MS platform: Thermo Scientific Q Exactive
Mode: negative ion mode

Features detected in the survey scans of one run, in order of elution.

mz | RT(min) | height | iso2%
445.199 | 9.71 | 1.5e5 | -
343.172 | 9.71 | 1.5e5 | -
190.042 | 9.71 | 1.3e5 | -
430.223 | 9.71 | 1.2e5 | -
371.180 | 9.71 | 1.2e5 | -
219.209 | 9.71 | 1.0e5 | -
281.249 | 9.71 | 8.7e4 | -
162.056 | 9.71 | 7.8e4 | -
436.240 | 9.71 | 7.7e4 | -
382.117 | 9.71 | 6.8e4 | -
166.064 | 9.71 | 6.4e4 | -
358.065 | 9.71 | 5.9e4 | -
186.077 | 9.71 | 5.8e4 | -
181.035 | 9.71 | 5.7e4 | -
170.079 | 9.73 | 3.4e5 | -
317.139 | 9.73 | 1.5e5 | -
323.156 | 9.73 | 1.1e5 | -
215.065 | 9.73 | 1.1e5 | -
267.090 | 9.73 | 9.5e4 | -
242.151 | 9.73 | 8.1e4 | -
448.196 | 9.73 | 7.8e4 | -
80.917 | 9.73 | 6.3e4 | -
163.040 | 9.73 | 6.1e4 | -
105.955 | 9.73 | 5.8e4 | -
112.077 | 9.73 | 5.4e4 | -
131.042 | 9.76 | 4.4e5 | -
173.004 | 9.76 | 1.6e5 | -
244.099 | 9.76 | 1.5e5 | -
167.836 | 9.76 | 1.4e5 | -
169.833 | 9.76 | 1.3e5 | -
365.166 | 9.76 | 9.1e4 | -
198.954 | 9.76 | 8.8e4 | -
117.929 | 9.76 | 8.8e4 | -
308.044 | 9.76 | 8.7e4 | -
379.118 | 9.76 | 7.6e4 | -
227.074 | 9.76 | 6.9e4 | -
175.001 | 9.76 | 6.9e4 | -
158.126 | 9.76 | 6.6e4 | -
512.286 | 9.76 | 6.3e4 | -
157.024 | 9.76 | 5.5e4 | -
126.056 | 9.76 | 5.0e4 | -
92.928 | 9.78 | 4.0e5 | -
283.264 | 9.78 | 3.0e5 | -
212.835 | 9.78 | 2.2e5 | -
221.800 | 9.78 | 1.4e5 | -
223.798 | 9.78 | 1.4e5 | -
250.111 | 9.78 | 1.4e5 | -
191.034 | 9.78 | 1.1e5 | -
145.040 | 9.78 | 7.8e4 | -
228.038 | 9.78 | 5.9e4 | -
185.082 | 9.78 | 5.0e4 | -
213.093 | 9.80 | 2.3e5 | -
214.833 | 9.80 | 1.4e5 | -
87.020 | 9.80 | 1.4e5 | -
273.099 | 9.80 | 4.6e4 | -
252.083 | 9.83 | 1.2e5 | -
120.020 | 9.83 | 9.7e4 | -
225.795 | 9.83 | 8.9e4 | -
190.120 | 9.83 | 6.5e4 | -
157.871 | 9.83 | 5.8e4 | -
360.153 | 9.83 | 5.0e4 | -
441.153 | 9.83 | 4.0e4 | -
101.061 | 9.85 | 3.5e5 | -
221.093 | 9.85 | 2.6e5 | -
74.962 | 9.85 | 7.0e4 | -
180.926 | 9.85 | 6.3e4 | -
183.069 | 9.85 | 6.1e4 | -
241.217 | 9.85 | 5.6e4 | -
103.022 | 9.85 | 4.6e4 | -
99.020 | 9.85 | 4.5e4 | -
276.044 | 9.85 | 4.2e4 | -
130.109 | 9.87 | 1.1e5 | -
117.056 | 9.87 | 7.0e4 | -
126.904 | 9.87 | 5.8e4 | -
156.965 | 9.87 | 5.6e4 | -
72.009 | 9.87 | 5.4e4 | -
327.181 | 9.87 | 5.0e4 | -
582.198 | 9.87 | 4.1e4 | -
218.093 | 9.92 | 1.1e5 | -
198.892 | 9.92 | 4.3e4 | -
222.936 | 9.94 | 4.4e4 | -
254.036 | 9.97 | 5.4e4 | -
153.922 | 9.97 | 4.2e4 | -
122.033 | 9.99 | 2.0e5 | -
139.015 | 9.99 | 9.4e4 | -
158.939 | 9.99 | 9.2e4 | -
189.953 | 10.01 | 6.2e4 | -
122.025 | 10.01 | 6.0e4 | -
139.087 | 10.04 | 8.4e4 | -
299.006 | 10.06 | 8.8e4 | -
166.014 | 10.06 | 6.2e4 | -
157.872 | 10.06 | 5.5e4 | -
236.992 | 10.06 | 4.5e4 | -
154.947 | 10.09 | 2.1e5 | -
164.035 | 10.09 | 5.4e4 | -
240.964 | 10.09 | 5.0e4 | -
173.957 | 10.09 | 4.8e4 | -
190.121 | 10.09 | 4.2e4 | -
172.957 | 10.11 | 4.2e5 | -
123.989 | 10.11 | 9.8e4 | -
223.020 | 10.11 | 8.9e4 | -
114.019 | 10.11 | 8.5e4 | -
174.056 | 10.11 | 6.9e4 | -
190.051 | 10.11 | 6.1e4 | -
176.983 | 10.11 | 4.3e4 | -
105.989 | 10.13 | 4.1e5 | -
135.971 | 10.13 | 3.2e5 | -
109.040 | 10.13 | 3.0e5 | -
196.994 | 10.13 | 1.8e5 | -
196.025 | 10.13 | 1.5e5 | -
235.072 | 10.13 | 1.3e5 | -
124.984 | 10.13 | 1.1e5 | -
161.035 | 10.13 | 9.3e4 | -
118.030 | 10.13 | 8.6e4 | -
256.995 | 10.13 | 8.2e4 | -
232.979 | 10.13 | 7.6e4 | -
221.104 | 10.13 | 6.7e4 | -
162.019 | 10.13 | 5.3e4 | -
221.030 | 10.13 | 5.1e4 | -
278.000 | 10.13 | 4.9e4 | -
123.020 | 10.13 | 4.5e4 | -
219.077 | 10.16 | 1.4e5 | -
192.958 | 10.16 | 1.0e5 | -
200.023 | 10.16 | 9.8e4 | -
149.024 | 10.16 | 9.2e4 | -
176.981 | 10.16 | 6.6e4 | -
130.050 | 10.16 | 6.1e4 | -
122.024 | 10.16 | 6.0e4 | -
145.050 | 10.16 | 5.2e4 | -
213.015 | 10.16 | 4.9e4 | -
130.065 | 10.20 | 1.2e5 | -
99.009 | 10.20 | 7.3e4 | -
162.960 | 10.20 | 5.1e4 | -
352.213 | 10.20 | 4.6e4 | -
129.992 | 10.20 | 4.4e4 | -
131.043 | 10.23 | 2.8e5 | -
286.088 | 10.23 | 2.0e5 | -
224.803 | 10.23 | 2.0e5 | -
269.121 | 10.23 | 1.9e5 | -
167.836 | 10.23 | 1.2e5 | -
265.075 | 10.23 | 1.2e5 | -
226.120 | 10.23 | 1.2e5 | -
157.087 | 10.23 | 1.0e5 | -
423.286 | 10.23 | 8.1e4 | -
251.101 | 10.23 | 8.1e4 | -
169.833 | 10.23 | 7.7e4 | -
235.181 | 10.23 | 6.3e4 | -
187.097 | 10.23 | 5.2e4 | -
124.004 | 10.23 | 5.0e4 | -
304.024 | 10.23 | 4.6e4 | -
284.153 | 10.23 | 4.6e4 | -
227.059 | 10.23 | 4.3e4 | -
268.262 | 10.23 | 4.1e4 | -
168.066 | 10.25 | 3.4e5 | -
227.075 | 10.25 | 1.6e5 | -
314.155 | 10.25 | 1.3e5 | -
85.999 | 10.25 | 1.2e5 | -
299.137 | 10.25 | 9.4e4 | -
355.093 | 10.25 | 8.2e4 | -
441.153 | 10.25 | 7.9e4 | -
137.024 | 10.25 | 7.9e4 | -
436.240 | 10.25 | 6.7e4 | -
136.040 | 10.25 | 6.5e4 | -
225.169 | 10.25 | 6.3e4 | -
227.985 | 10.25 | 6.0e4 | -
128.045 | 10.25 | 5.4e4 | -
112.040 | 10.25 | 5.3e4 | -
134.024 | 10.25 | 4.7e4 | -
192.105 | 10.25 | 4.6e4 | -
359.150 | 10.27 | 4.4e5 | -
285.157 | 10.27 | 4.2e5 | -
188.046 | 10.27 | 3.1e5 | -
430.223 | 10.27 | 2.3e5 | -
306.049 | 10.27 | 2.0e5 | -
414.246 | 10.27 | 1.9e5 | -
252.083 | 10.27 | 1.6e5 | -
214.069 | 10.27 | 1.4e5 | -
190.043 | 10.27 | 1.2e5 | -
136.862 | 10.27 | 1.2e5 | -
308.044 | 10.27 | 1.1e5 | -
328.069 | 10.27 | 1.0e5 | -
251.111 | 10.27 | 1.0e5 | -
399.142 | 10.27 | 9.7e4 | -
370.079 | 10.27 | 9.7e4 | -
157.872 | 10.27 | 8.3e4 | -
254.075 | 10.27 | 8.1e4 | -
356.171 | 10.27 | 7.7e4 | -
304.052 | 10.27 | 7.0e4 | -
512.225 | 10.27 | 6.6e4 | -
270.082 | 10.27 | 5.3e4 | -
246.066 | 10.30 | 3.6e5 | -
343.172 | 10.30 | 3.3e5 | 19
136.863 | 10.30 | 3.3e5 | -
215.065 | 10.30 | 2.6e5 | -
155.874 | 10.30 | 1.7e5 | -
338.164 | 10.30 | 1.5e5 | -
236.105 | 10.30 | 1.4e5 | -
150.056 | 10.30 | 1.4e5 | -
377.122 | 10.30 | 1.3e5 | -
365.166 | 10.30 | 1.2e5 | -
